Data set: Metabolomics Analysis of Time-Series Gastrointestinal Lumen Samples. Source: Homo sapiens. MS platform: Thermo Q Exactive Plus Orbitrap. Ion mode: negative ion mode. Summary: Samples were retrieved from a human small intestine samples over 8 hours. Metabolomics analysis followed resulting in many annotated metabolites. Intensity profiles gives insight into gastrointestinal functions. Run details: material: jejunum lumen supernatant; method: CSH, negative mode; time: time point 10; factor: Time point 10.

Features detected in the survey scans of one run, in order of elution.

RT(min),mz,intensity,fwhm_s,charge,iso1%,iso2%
9.18,248.9960,1.4e5,5,-,-,-
9.19,336.9088,1.5e5,2,-,-,-
9.19,300.1252,1.3e5,2,-,-,-
9.21,212.0959,2.6e5,20,-,-,-
9.22,135.0343,2.7e5,13,-,-,-
9.23,217.0380,1.2e5,4,-,-,-
9.24,212.1027,1.6e5,2,-,-,-
9.25,415.3051,1.2e5,3,-,-,-
9.27,186.1124,1.7e5,3,-,-,-
9.27,136.9896,1.6e5,2,-,-,-
9.27,212.9264,2.5e5,4,-,-,-
9.27,211.2262,2.3e5,3,-,-,-
9.27,157.0105,1.2e5,2,-,-,-
9.30,137.0259,1.7e5,3,-,-,-
9.31,316.9834,1.6e5,3,-,-,-
9.31,310.9012,1.4e5,5,-,-,-
9.31,450.3132,1.2e5,6,-,-,-
9.32,212.0506,2.3e5,16,-,-,-
9.32,507.3737,1.9e5,2,-,-,-
9.32,508.3480,1.1e5,5,-,-,-
9.32,394.2865,1.1e5,4,-,-,-
9.32,213.0891,1.7e5,7,-,-,-
9.34,287.9933,2.0e5,5,-,-,-
9.35,359.0300,1.2e5,3,-,-,-
9.36,362.9807,1.2e5,6,-,-,-
9.36,140.9847,2.6e5,8,-,-,-
9.36,270.9742,1.2e5,9,-,-,-
9.36,218.9624,1.1e5,5,-,-,-
9.36,220.0190,1.1e5,4,-,-,-
9.37,212.0996,2.5e5,11,-,-,-
9.37,215.0813,1.3e5,3,-,-,-
9.38,137.0260,2.1e5,3,-,-,-
9.39,146.0232,1.1e5,13,-,-,-
9.39,212.0142,1.1e6,2,-,-,-
9.39,141.0104,1.7e5,6,-,-,-
9.39,297.9967,1.1e5,5,-,-,-
9.40,212.0515,2.5e5,4,-,-,-
9.40,227.2007,1.1e5,6,-,-,-
9.41,211.2259,3.1e5,3,-,-,-
9.42,212.0959,2.3e5,6,-,-,-
